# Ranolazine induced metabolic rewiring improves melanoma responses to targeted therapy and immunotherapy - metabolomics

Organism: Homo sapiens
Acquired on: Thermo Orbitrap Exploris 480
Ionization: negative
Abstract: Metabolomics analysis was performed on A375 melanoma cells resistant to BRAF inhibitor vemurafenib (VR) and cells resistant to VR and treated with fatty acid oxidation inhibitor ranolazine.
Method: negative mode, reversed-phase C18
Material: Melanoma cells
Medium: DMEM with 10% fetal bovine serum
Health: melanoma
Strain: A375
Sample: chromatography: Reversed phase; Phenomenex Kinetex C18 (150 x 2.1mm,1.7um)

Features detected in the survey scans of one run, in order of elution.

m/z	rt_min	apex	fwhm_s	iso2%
512.362	3.00	6.6e5	3	-
759.519	3.00	5.5e5	4	-
589.336	3.00	4.8e5	3	-
389.325	3.00	3.5e5	5	-
180.034	3.00	3.4e5	6	-
427.200	3.00	3.3e5	2	-
397.254	3.00	3.1e5	8	-
653.459	3.00	2.7e5	3	-
97.323	3.00	1.8e5	3	-
114.020	3.00	1.3e5	26	-
513.355	3.00	1.1e5	3	-
98.619	3.00	1.1e5	3	-
731.436	3.00	8.9e4	8	-
255.087	3.00	8.7e4	3	-
81.501	3.00	8.5e4	3	-
201.077	3.00	8.5e4	12	-
273.134	3.00	7.9e4	3	-
647.306	3.00	5.7e4	3	-
243.124	3.00	5.4e4	6	-
678.553	3.00	3.0e5	3	-
168.989	3.00	9.4e4	6	-
279.127	3.00	6.7e4	2	-
287.114	3.00	6.1e4	4	-
112.986	3.01	6.6e5	3	-
341.270	3.01	2.5e5	2	-
365.229	3.01	1.1e5	1	-
98.619	3.01	9.1e4	2	-
890.575	3.01	8.7e4	7	-
97.328	3.01	7.6e4	2	-
859.534	3.01	5.5e4	1	-
499.364	3.02	6.4e4	2	-
160.937	3.02	6.1e4	5	-
337.311	3.02	5.6e4	4	-
134.866	3.03	5.2e4	2	-
97.323	3.03	6.2e4	3	-
116.926	3.05	1.3e5	3	-
367.269	3.05	7.8e4	8	-
378.294	3.05	6.2e4	1	-
597.350	3.05	5.3e4	13	-
99.020	3.05	5.3e4	4	-
227.093	3.05	5.1e4	5	-
659.372	3.05	6.7e5	3	26
669.401	3.05	2.7e5	3	-
538.377	3.05	8.3e4	4	-
487.268	3.05	7.0e4	9	-
271.119	3.05	5.7e4	2	-
273.134	3.05	5.7e4	6	-
160.937	3.05	5.4e4	4	-
94.925	3.05	5.2e4	3	-
287.994	3.05	5.1e4	7	-
255.088	3.05	5.1e4	4	-
357.280	3.06	3.7e5	2	-
686.391	3.06	3.3e5	3	-
704.569	3.06	2.4e5	11	-
741.331	3.06	2.2e5	3	-
485.271	3.06	1.6e5	18	-
615.360	3.06	1.4e5	10	-
329.288	3.06	1.4e5	3	-
876.569	3.06	1.4e5	2	-
822.649	3.06	9.9e4	5	-
367.253	3.06	9.1e4	2	-
536.405	3.06	7.3e4	2	-
838.558	3.06	6.7e4	6	-
201.113	3.06	5.7e4	1	-
813.548	3.06	5.3e4	2	-
257.139	3.06	5.1e4	2	-
443.211	3.06	2.0e5	2	-
662.372	3.06	1.0e5	4	-
181.018	3.06	5.3e4	5	-
121.030	3.07	1.4e5	15	-
491.359	3.07	1.2e5	2	-
467.314	3.07	9.8e4	3	-
599.526	3.07	4.6e5	2	-
180.034	3.07	3.2e5	3	-
875.566	3.07	2.3e5	6	-
242.176	3.07	1.5e5	3	-
399.252	3.07	1.3e5	4	-
248.080	3.07	1.3e5	5	-
446.170	3.07	1.1e5	7	-
78.919	3.07	8.2e4	3	-
786.673	3.07	6.5e4	5	-
199.170	3.07	6.3e4	8	-
241.108	3.07	5.3e4	4	-
239.060	3.07	5.1e4	8	-
808.605	3.08	5.2e4	3	-
128.035	3.08	7.5e4	4	-
160.938	3.08	7.1e4	5	-
369.259	3.08	6.9e4	11	-
276.054	3.08	6.7e4	6	-
126.905	3.08	6.7e4	8	-
395.151	3.08	6.1e4	2	-
533.455	3.09	3.7e5	2	-
340.210	3.09	1.8e5	2	-
65.170	3.09	9.2e4	1	-
65.057	3.09	8.7e4	2	-
315.189	3.09	8.4e4	2	-
317.251	3.09	7.5e4	2	-
677.550	3.09	6.8e5	4	-
417.340	3.09	6.3e5	8	-
275.054	3.09	5.8e5	19	-
457.226	3.09	4.3e5	1	-
65.059	3.09	4.0e5	2	-
614.358	3.09	3.4e5	15	-
161.914	3.09	3.1e5	17	-
301.239	3.09	3.0e5	2	-
495.318	3.09	2.7e5	2	-
313.192	3.09	2.7e5	3	-
277.051	3.09	2.4e5	16	-
323.220	3.09	2.4e5	3	-
561.438	3.09	2.4e5	2	-
419.151	3.09	2.3e5	9	-
821.647	3.09	2.0e5	4	-
879.636	3.09	1.6e5	2	-
355.158	3.09	1.6e5	1	-
291.210	3.09	1.4e5	2	-
596.348	3.09	1.3e5	15	-
883.534	3.09	1.3e5	2	-
468.282	3.09	1.2e5	8	-
421.148	3.09	1.2e5	3	-
851.556	3.09	1.2e5	5	-
513.365	3.09	1.2e5	3	-
654.461	3.09	1.1e5	4	-
680.478	3.09	1.1e5	19	-
807.603	3.09	1.0e5	2	-
774.542	3.09	1.0e5	4	-
741.527	3.09	9.4e4	4	-
789.592	3.09	9.2e4	3	-
68.171	3.09	8.0e4	2	-
797.534	3.09	7.9e4	5	-
137.941	3.09	7.4e4	6	-
367.254	3.09	7.4e4	2	-
327.180	3.09	7.2e4	5	-
897.813	3.09	7.1e4	3	-
486.273	3.09	6.9e4	7	-
97.328	3.09	6.8e4	3	-
101.510	3.09	6.7e4	4	-
319.264	3.09	5.8e4	2	-
871.570	3.09	5.8e4	6	-
315.254	3.09	5.7e4	2	-
279.127	3.09	5.7e4	6	-
512.290	3.09	5.6e4	4	-
670.300	3.09	5.3e4	12	-
542.301	3.09	5.3e4	9	-
159.030	3.09	5.2e4	7	-
259.013	3.09	5.2e4	12	-
96.960	3.09	5.1e4	7	-
135.895	3.10	5.1e5	8	-
157.052	3.10	4.8e5	1	-
227.401	3.10	4.2e5	4	-
159.067	3.10	4.0e5	1	-
132.900	3.10	2.1e5	8	-
173.083	3.10	1.7e5	1	-
137.892	3.10	1.5e5	9	-
185.083	3.10	1.2e5	2	-
215.033	3.10	8.6e4	4	-
169.051	3.10	8.1e4	2	-
241.996	3.10	8.0e4	2	-
898.816	3.10	7.6e4	3	-
98.025	3.10	7.3e4	4	-
215.051	3.10	7.2e4	5	-
138.020	3.10	6.1e4	8	-
182.989	3.10	6.1e4	2	-
159.942	3.10	5.8e4	5	-
588.529	3.10	5.7e4	2	-
833.518	3.10	5.4e4	2	-
243.160	3.10	5.1e4	4	-
661.527	3.10	7.5e4	2	-
395.293	3.10	5.1e4	10	-
343.171	3.10	1.8e5	15	-
392.284	3.10	1.3e5	16	-
393.295	3.10	1.3e5	8	-
175.080	3.10	5.4e4	9	-
180.034	3.11	2.8e5	2	-
302.073	3.11	6.9e4	11	-
339.207	3.12	6.6e4	2	-
639.557	3.13	3.2e5	2	-
572.482	3.13	1.4e5	11	-
349.236	3.13	5.8e4	2	-
145.052	3.13	5.0e5	1	-
377.237	3.13	2.9e5	2	-
363.252	3.13	2.4e5	2	-
159.067	3.13	2.0e5	1	-
611.526	3.13	1.8e5	2	-
755.641	3.13	1.3e5	3	-
559.471	3.13	5.4e4	3	-
67.950	3.13	5.1e4	2	-
317.225	3.14	9.4e4	2	-
84.009	3.14	8.0e4	11	-
443.356	3.14	7.5e4	2	-
327.254	3.14	7.2e4	2	-
85.029	3.14	5.8e4	2	-
65.015	3.14	3.3e5	2	-
227.398	3.14	1.9e5	2	-
521.334	3.14	5.5e4	2	-
118.970	3.15	7.9e4	8	-
127.040	3.15	5.2e4	3	-
97.328	3.15	5.7e4	4	-
248.080	3.15	9.0e4	5	-
143.991	3.16	1.2e5	22	-
920.632	3.17	1.2e5	4	-
896.588	3.17	7.4e4	3	-
157.052	3.18	4.7e5	1	-
171.067	3.18	3.8e5	1	-
159.067	3.18	2.6e5	1	-
145.052	3.18	1.6e5	1	-
403.324	3.18	1.0e5	5	-
104.331	3.18	6.2e4	1	-
118.927	3.18	5.6e5	7	-
393.260	3.18	1.2e5	2	-
134.897	3.18	6.3e4	5	-
613.559	3.18	6.2e4	6	-
442.266	3.18	5.5e4	6	-
921.636	3.19	8.9e4	2	-
98.320	3.19	5.5e4	4	-
83.025	3.19	6.6e5	2	-
307.264	3.19	1.9e5	2	-
104.331	3.19	6.2e4	1	-
227.399	3.19	2.3e5	2	-
897.590	3.19	5.5e4	5	-
92.928	3.20	8.1e4	5	-
417.205	3.20	6.6e4	2	-
429.213	3.21	3.4e5	2	-
418.344	3.21	1.0e5	4	-
125.900	3.21	6.2e4	5	-
97.328	3.21	6.2e4	4	-
551.363	3.21	6.1e4	5	-
341.174	3.22	4.9e5	14	-
679.546	3.22	2.3e5	7	-
848.666	3.22	9.9e4	1	-
94.925	3.22	6.1e4	11	-
100.934	3.22	5.8e4	2	-
255.088	3.22	5.3e4	8	-
100.004	3.22	5.1e4	15	-
221.121	3.22	4.3e5	17	-
101.024	3.22	1.7e5	8	-
137.892	3.22	1.5e5	3	-
119.947	3.22	1.0e5	13	-
160.937	3.22	7.2e4	2	-
179.056	3.22	6.3e4	4	-
122.976	3.23	1.3e5	29	-
146.966	3.23	8.0e4	14	-
66.010	3.23	5.2e4	5	-
305.197	3.23	3.0e5	12	-
425.185	3.23	8.3e4	5	-
104.331	3.23	6.7e4	3	-
366.222	3.24	8.5e4	4	-
571.326	3.24	7.5e4	5	-
377.299	3.24	6.3e4	2	-
222.125	3.24	5.2e4	9	-
126.905	3.24	5.5e4	5	-
136.892	3.25	6.5e5	2	-
269.249	3.25	5.9e5	3	-
599.544	3.25	6.6e4	4	-
104.331	3.26	1.2e5	1	-
83.058	3.26	3.5e5	1	-
342.178	3.26	7.6e4	1	-
398.258	3.26	5.8e4	4	-
194.906	3.27	5.9e4	6	-
194.049	3.27	2.6e5	2	-
445.239	3.27	1.1e5	2	-
848.447	3.27	9.4e4	1	-
655.457	3.27	8.2e4	2	-
829.522	3.27	6.9e4	3	-
125.900	3.27	6.6e4	2	-
160.911	3.27	6.0e4	18	-
172.958	3.27	5.1e4	7	-
772.529	3.28	1.5e5	6	-
394.297	3.28	8.4e4	2	-
618.485	3.28	6.9e4	6	-
597.368	3.28	5.7e4	3	-
157.052	3.28	6.4e5	2	-
159.067	3.28	3.9e5	1	-
173.083	3.28	1.7e5	1	-
131.036	3.28	1.5e5	1	-
755.527	3.28	9.3e4	3	-
143.035	3.28	7.1e4	2	-
739.512	3.28	6.4e4	3	-
297.244	3.28	5.9e4	3	-
273.098	3.28	5.6e4	3	-
761.534	3.28	5.2e4	2	-
433.333	3.28	1.4e5	3	-
98.819	3.28	6.4e4	3	-
260.129	3.28	5.2e4	3	-
617.482	3.29	1.6e5	6	-
406.315	3.29	1.1e5	2	-
100.827	3.29	6.9e4	1	-
104.582	3.29	6.2e4	2	-
83.058	3.29	6.3e5	2	-
395.258	3.29	1.5e5	6	-
760.530	3.29	7.9e4	5	-
98.571	3.29	6.5e4	2	-
785.670	3.30	2.0e5	3	-
79.513	3.30	1.8e5	2	-
762.508	3.30	1.4e5	3	-
615.548	3.30	1.1e5	3	-
641.573	3.30	4.3e5	4	-
104.331	3.30	3.9e5	5	-
533.352	3.30	3.3e5	3	-
683.583	3.30	1.9e5	2	-
873.650	3.30	1.5e5	2	-
683.565	3.30	1.1e5	2	-
788.523	3.30	9.7e4	6	-
100.827	3.30	9.5e4	2	-
611.330	3.30	9.1e4	3	-
98.319	3.30	8.5e4	8	-
111.000	3.30	6.9e4	5	-
203.087	3.30	6.7e4	2	-
227.399	3.31	6.5e5	3	-
764.524	3.31	5.6e5	4	11
455.232	3.31	5.3e5	1	-
420.296	3.31	4.9e5	3	-
714.508	3.31	3.8e5	3	-
98.320	3.31	3.5e5	5	-
740.524	3.31	3.4e5	4	-
790.539	3.31	3.0e5	2	-
642.576	3.31	2.9e5	2	-
720.498	3.31	2.5e5	3	-
831.694	3.31	2.2e5	2	-
738.508	3.31	2.2e5	2	-
477.289	3.31	1.5e5	3	-
757.566	3.31	1.5e5	2	-
901.581	3.31	1.3e5	8	-
288.073	3.31	1.2e5	3	-
104.582	3.31	1.2e5	1	-
168.034	3.31	1.1e5	4	-
712.492	3.31	8.7e4	11	-
186.881	3.31	6.5e4	3	-
80.280	3.31	5.4e4	5	-
98.819	3.31	9.0e4	2	-
126.965	3.31	6.5e4	23	-
688.492	3.32	1.1e5	5	-
401.310	3.32	2.2e5	5	-
157.051	3.32	1.6e5	1	-
398.283	3.33	9.0e4	5	-
160.937	3.33	7.4e4	4	-
902.585	3.33	7.4e4	6	-
465.307	3.33	7.0e4	4	-
830.527	3.33	6.6e4	1	-
615.359	3.34	5.6e4	3	-
279.127	3.34	5.1e4	7	-
227.401	3.34	4.6e5	4	-
333.280	3.34	8.6e4	3	-
309.174	3.34	8.3e4	2	-
83.169	3.35	5.2e5	4	-
94.981	3.35	2.2e5	43	-
751.531	3.35	9.7e4	3	-
133.992	3.35	8.2e4	7	-
78.919	3.35	6.9e4	10	-
125.900	3.35	6.7e4	3	-
65.015	3.35	5.2e5	1	-
194.049	3.35	3.1e5	8	-
570.331	3.35	8.9e4	2	-
579.357	3.35	7.8e4	2	-
733.502	3.35	6.4e4	6	-
457.215	3.35	5.8e4	2	-
398.258	3.35	5.5e4	4	-
241.074	3.35	5.4e4	4	-
141.017	3.36	5.7e5	4	-
248.973	3.36	2.2e5	48	-
121.030	3.36	1.2e5	8	-
417.353	3.37	8.1e4	3	-
847.443	3.37	6.3e5	5	28
417.298	3.37	9.2e4	3	-
673.482	3.37	8.0e4	10	-
653.573	3.37	7.4e4	2	-
377.299	3.37	6.8e4	3	-
111.000	3.37	6.4e4	8	-
394.298	3.37	5.8e4	2	-
353.200	3.37	5.1e4	3	-
83.169	3.38	6.7e5	3	-
429.213	3.38	4.8e5	2	-
180.034	3.38	3.4e5	8	-
85.949	3.38	2.0e5	6	-
295.264	3.38	1.6e5	3	-
829.522	3.38	1.3e5	8	-
873.459	3.38	1.3e5	4	-
194.906	3.38	1.3e5	4	-
196.029	3.38	1.2e5	14	-
456.235	3.38	1.2e5	2	-
445.239	3.38	1.1e5	12	-
83.281	3.38	1.1e5	7	-
298.156	3.38	1.0e5	4	-
152.002	3.38	8.5e4	7	-
86.060	3.38	7.6e4	8	-
313.165	3.38	7.1e4	4	-
342.177	3.38	6.2e4	3	-
824.646	3.38	5.8e4	4	-
757.525	3.38	5.6e4	4	-
104.331	3.38	1.7e5	4	-
403.324	3.38	1.1e5	2	-
182.989	3.38	5.9e4	7	-
227.398	3.39	3.5e5	2	-
157.052	3.39	2.4e5	2	-
171.067	3.39	2.1e5	2	-
776.543	3.39	1.3e5	5	-
535.413	3.39	1.2e5	5	-
731.437	3.39	9.4e4	4	-
395.257	3.39	9.4e4	4	-
478.294	3.39	8.8e4	5	-
515.282	3.39	8.8e4	4	-
